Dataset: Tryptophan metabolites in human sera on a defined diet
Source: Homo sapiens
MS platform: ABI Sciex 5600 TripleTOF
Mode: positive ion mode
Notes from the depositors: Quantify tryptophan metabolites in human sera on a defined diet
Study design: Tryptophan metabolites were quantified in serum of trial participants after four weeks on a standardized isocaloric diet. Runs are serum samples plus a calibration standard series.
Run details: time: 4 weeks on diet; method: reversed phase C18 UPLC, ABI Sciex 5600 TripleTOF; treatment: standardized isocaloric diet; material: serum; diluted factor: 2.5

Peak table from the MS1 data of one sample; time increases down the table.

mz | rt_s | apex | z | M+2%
239.260 | 481 | 9.4e1 | - | -
183.094 | 481 | 9.3e1 | - | -
165.107 | 481 | 8.8e1 | - | -
184.902 | 481 | 7.5e1 | - | -
185.005 | 481 | 6.5e1 | - | -
297.120 | 481 | 5.9e1 | - | -
109.110 | 483 | 5.2e2 | - | -
233.103 | 483 | 4.5e2 | - | -
226.166 | 483 | 3.8e2 | - | -
171.165 | 483 | 1.6e2 | - | -
149.072 | 483 | 1.4e2 | - | -
56.015 | 483 | 4.5e1 | - | -
405.293 | 485 | 5.4e2 | 1 | -
238.203 | 485 | 2.9e2 | - | -
155.096 | 485 | 2.0e2 | - | -
336.167 | 485 | 1.8e2 | - | -
293.170 | 485 | 1.6e2 | - | -
225.139 | 485 | 1.4e2 | - | -
200.094 | 485 | 8.3e1 | - | -
133.941 | 485 | 7.1e1 | - | -
267.150 | 488 | 1.0e3 | - | -
227.152 | 488 | 6.7e2 | 1 | -
172.151 | 488 | 6.5e2 | - | -
151.089 | 488 | 2.5e2 | - | -
265.173 | 488 | 1.4e2 | - | -
167.933 | 488 | 8.0e1 | - | -
298.083 | 488 | 7.9e1 | - | -
82.019 | 488 | 4.6e1 | - | -
153.142 | 490 | 9.9e2 | - | -
135.129 | 490 | 9.0e2 | - | -
181.141 | 490 | 4.3e2 | - | -
163.128 | 490 | 3.7e2 | - | -
171.096 | 490 | 1.5e2 | - | -
145.114 | 490 | 1.5e2 | - | -
126.065 | 490 | 1.4e2 | - | -
285.159 | 490 | 1.1e2 | - | -
91.512 | 490 | 7.3e1 | - | -
177.108 | 492 | 4.4e2 | - | -
107.094 | 492 | 2.5e2 | - | -
283.184 | 492 | 1.7e2 | - | -
